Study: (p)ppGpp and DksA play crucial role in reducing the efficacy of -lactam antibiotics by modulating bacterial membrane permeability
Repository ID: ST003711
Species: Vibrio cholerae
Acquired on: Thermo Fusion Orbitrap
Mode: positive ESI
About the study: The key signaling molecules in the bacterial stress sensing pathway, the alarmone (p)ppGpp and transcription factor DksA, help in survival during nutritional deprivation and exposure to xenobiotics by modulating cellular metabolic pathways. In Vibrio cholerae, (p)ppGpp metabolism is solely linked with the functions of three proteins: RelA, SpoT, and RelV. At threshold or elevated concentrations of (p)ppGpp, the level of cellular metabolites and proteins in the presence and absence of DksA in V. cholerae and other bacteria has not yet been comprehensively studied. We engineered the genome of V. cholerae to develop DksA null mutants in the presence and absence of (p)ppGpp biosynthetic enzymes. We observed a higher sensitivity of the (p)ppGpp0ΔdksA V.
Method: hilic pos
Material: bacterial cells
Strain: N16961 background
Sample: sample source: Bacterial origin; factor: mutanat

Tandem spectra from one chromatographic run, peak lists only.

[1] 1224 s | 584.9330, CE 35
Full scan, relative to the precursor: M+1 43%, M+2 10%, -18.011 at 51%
Ion m/z: 60.0297, 67.0115, 112.8962, 176.8760, 331.1360, 462.1983, 490.3251, 506.0181, 561.9203, 570.5533, 579.9299
intensity: 34, 26, 85, 50, 31, 33, 28, 27, 100, 33, 40

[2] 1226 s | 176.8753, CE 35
Ion m/z: 60.7508, 77.8282, 79.2253, 127.9327, 168.9870, 176.8760
intensity: 15, 15, 16, 15, 15, 100

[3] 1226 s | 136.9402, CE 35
Ion m/z: 51.0475, 81.0700
intensity: 85, 100

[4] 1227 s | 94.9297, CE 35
Ion m/z: 50.2391, 53.3016, 53.9978, 66.2188, 70.1280, 74.2652
intensity: 68, 78, 100, 76, 92, 69

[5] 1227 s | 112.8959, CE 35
Ion m/z: 56.7333, 85.9948, 98.5665, 109.6879, 112.8961
intensity: 41, 46, 44, 59, 100

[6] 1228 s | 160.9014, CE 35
Ion m/z: 54.9197, 62.9558, 143.9076, 160.9020
intensity: 68, 60, 79, 100

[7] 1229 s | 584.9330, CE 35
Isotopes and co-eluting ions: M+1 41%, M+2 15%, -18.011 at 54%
Ion m/z: 65.0779, 67.0727, 112.8961, 176.8757, 296.1868, 305.1046, 337.2581, 371.2296, 411.0338, 543.9095, 561.9189
intensity: 30, 29, 69, 62, 24, 21, 23, 27, 27, 27, 100

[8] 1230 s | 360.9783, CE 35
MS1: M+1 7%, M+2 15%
Ion m/z: 59.9905, 62.0291, 88.0220, 94.9299, 112.8963, 116.0535, 118.0492, 138.8983, 176.8755, 231.9714, 344.9500, 360.9786
intensity: 14, 11, 69, 21, 81, 100, 14, 10, 15, 16, 12, 80

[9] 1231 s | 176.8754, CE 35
Ion m/z: 81.9341, 92.8809, 154.1516, 176.8763
intensity: 17, 19, 22, 100

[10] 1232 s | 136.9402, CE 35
Ion m/z: 52.7842, 55.7030, 61.7677, 81.0701, 91.4017, 97.9711
intensity: 63, 62, 70, 100, 58, 59

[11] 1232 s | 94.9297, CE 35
Ion m/z: 53.5767, 53.9977, 55.0611, 64.2638, 67.5338, 86.2096
intensity: 54, 100, 57, 60, 55, 61

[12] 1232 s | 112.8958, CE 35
Ion m/z: 88.0741, 95.0606, 96.9455, 112.8960
intensity: 37, 41, 42, 100

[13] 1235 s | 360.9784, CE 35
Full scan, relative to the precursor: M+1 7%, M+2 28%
Ion m/z: 51.9308, 59.9906, 61.9770, 72.0812, 88.0221, 94.9300, 112.8962, 116.0534, 176.8761, 231.9710, 280.1992, 360.9790
intensity: 9, 13, 8, 10, 50, 22, 79, 100, 9, 21, 9, 60

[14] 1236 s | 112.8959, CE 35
Ion m/z: 52.4905, 62.1707, 65.0565, 71.3073, 112.8965
intensity: 44, 40, 48, 43, 100

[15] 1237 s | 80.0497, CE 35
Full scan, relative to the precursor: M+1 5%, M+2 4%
Ion m/z: 53.0389, 80.0499
intensity: 10, 100

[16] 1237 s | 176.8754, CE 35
Ion m/z: 51.3971, 57.2989, 71.0453, 71.1864, 75.0615, 94.3996, 141.3876, 176.8762
intensity: 20, 21, 18, 21, 20, 19, 20, 100

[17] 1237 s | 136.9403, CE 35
Ion m/z: 81.0702, 131.1436
intensity: 100, 47

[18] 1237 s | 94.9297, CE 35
Ion m/z: 53.9977, 63.0540, 88.0519
intensity: 100, 55, 55

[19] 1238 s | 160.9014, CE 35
Ion m/z: 52.4935, 81.9639, 84.5419, 87.8226, 93.6489, 107.6224, 114.1644, 133.6699, 147.5557, 155.6561
intensity: 100, 96, 83, 86, 79, 97, 97, 96, 85, 100

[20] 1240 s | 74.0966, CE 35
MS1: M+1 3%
Ion m/z: 74.0969
intensity: 100

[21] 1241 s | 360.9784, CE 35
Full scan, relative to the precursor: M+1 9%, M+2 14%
Ion m/z: 59.9905, 88.0221, 94.9301, 112.8963, 116.0534, 118.0493, 135.0331, 141.0992, 178.8122, 231.9722, 360.9797
intensity: 15, 62, 33, 92, 100, 12, 10, 12, 11, 22, 57

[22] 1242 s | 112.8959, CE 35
Ion m/z: 66.0124, 104.9866, 106.8663, 112.8962
intensity: 34, 37, 38, 100

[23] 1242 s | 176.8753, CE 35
Ion m/z: 54.8891, 62.5468, 77.4723, 78.8628, 84.9514, 89.4856, 143.5772, 160.1737, 176.8762
intensity: 23, 20, 19, 21, 18, 22, 23, 20, 100

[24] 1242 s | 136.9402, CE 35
Ion m/z: 63.0388, 64.9120, 78.1090, 81.0703
intensity: 52, 53, 48, 100

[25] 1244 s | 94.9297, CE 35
Ion m/z: 53.9977, 55.9262, 80.9786
intensity: 100, 69, 71

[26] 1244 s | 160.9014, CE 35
Ion m/z: 56.0795, 81.0029, 90.0384, 103.9667, 105.1432, 160.9024
intensity: 63, 66, 68, 78, 64, 100

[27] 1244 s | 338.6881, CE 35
Ion m/z: 112.8964, 114.8936, 120.8921, 149.9538, 149.9743, 149.9810, 149.9952, 150.0018, 176.8758, 188.0654
intensity: 100, 96, 13, 15, 18, 20, 25, 21, 42, 13

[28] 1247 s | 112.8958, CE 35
Ion m/z: 52.1580, 64.4895, 71.5682, 74.2888, 75.1647, 82.7554, 93.4760, 95.3927, 112.8960
intensity: 38, 40, 33, 33, 35, 38, 33, 33, 100

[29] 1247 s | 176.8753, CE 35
Ion m/z: 60.0925, 103.9929, 104.0642, 112.0144, 176.8759
intensity: 17, 21, 18, 18, 100

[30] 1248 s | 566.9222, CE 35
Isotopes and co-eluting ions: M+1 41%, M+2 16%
Ion m/z: 60.0740, 65.9239, 91.9963, 112.8962, 176.8757, 208.0788, 268.1969, 343.0166, 436.3055, 561.9185
intensity: 41, 44, 41, 100, 64, 43, 40, 47, 47, 96

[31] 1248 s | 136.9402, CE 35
Ion m/z: 55.7189, 66.5590, 83.3057, 96.3130, 103.5806
intensity: 93, 88, 98, 90, 100

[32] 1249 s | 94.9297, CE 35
Ion m/z: 53.9977, 59.3870, 60.2904, 61.9103, 66.6088, 81.2649
intensity: 100, 55, 47, 43, 44, 49

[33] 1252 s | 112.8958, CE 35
Ion m/z: 63.8998, 101.4820, 103.7612, 112.8962
intensity: 45, 56, 53, 100

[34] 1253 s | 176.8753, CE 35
Ion m/z: 53.6237, 59.6583, 62.3140, 64.5364, 71.4028, 72.8813, 82.5199, 84.8571, 105.1924, 120.3979, 139.9470, 176.8759
intensity: 34, 35, 36, 31, 38, 29, 30, 34, 30, 35, 28, 100

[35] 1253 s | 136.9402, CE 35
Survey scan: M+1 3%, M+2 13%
Ion m/z: 52.8115, 57.1849, 65.1363, 72.3423, 78.1230, 81.0704, 86.7959, 108.1689
intensity: 47, 50, 49, 48, 44, 100, 44, 47

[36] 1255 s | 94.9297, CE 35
Ion m/z: 53.9977, 57.0254, 85.0037
intensity: 100, 50, 43

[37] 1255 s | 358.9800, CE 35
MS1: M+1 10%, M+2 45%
Ion m/z: 58.9183, 59.9905, 85.0583, 88.0220, 112.8962, 116.0534, 131.9806, 137.1521, 154.0241, 163.8772, 176.7859, 204.8455, 229.9740, 252.9903, 292.8402, 358.9815
intensity: 5, 13, 5, 70, 8, 100, 6, 6, 6, 5, 5, 6, 21, 6, 7, 69

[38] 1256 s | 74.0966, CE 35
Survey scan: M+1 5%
Ion m/z: 60.2099, 74.0969
intensity: 7, 100

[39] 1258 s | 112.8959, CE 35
Ion m/z: 56.7361, 57.6250, 73.1906, 75.8486, 81.4775, 84.6150, 112.8962
intensity: 41, 35, 35, 38, 34, 41, 100

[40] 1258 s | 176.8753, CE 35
Ion m/z: 65.0875, 77.0465, 102.0326, 115.9224, 132.0908, 150.0496, 176.8760
intensity: 36, 31, 37, 37, 33, 32, 100
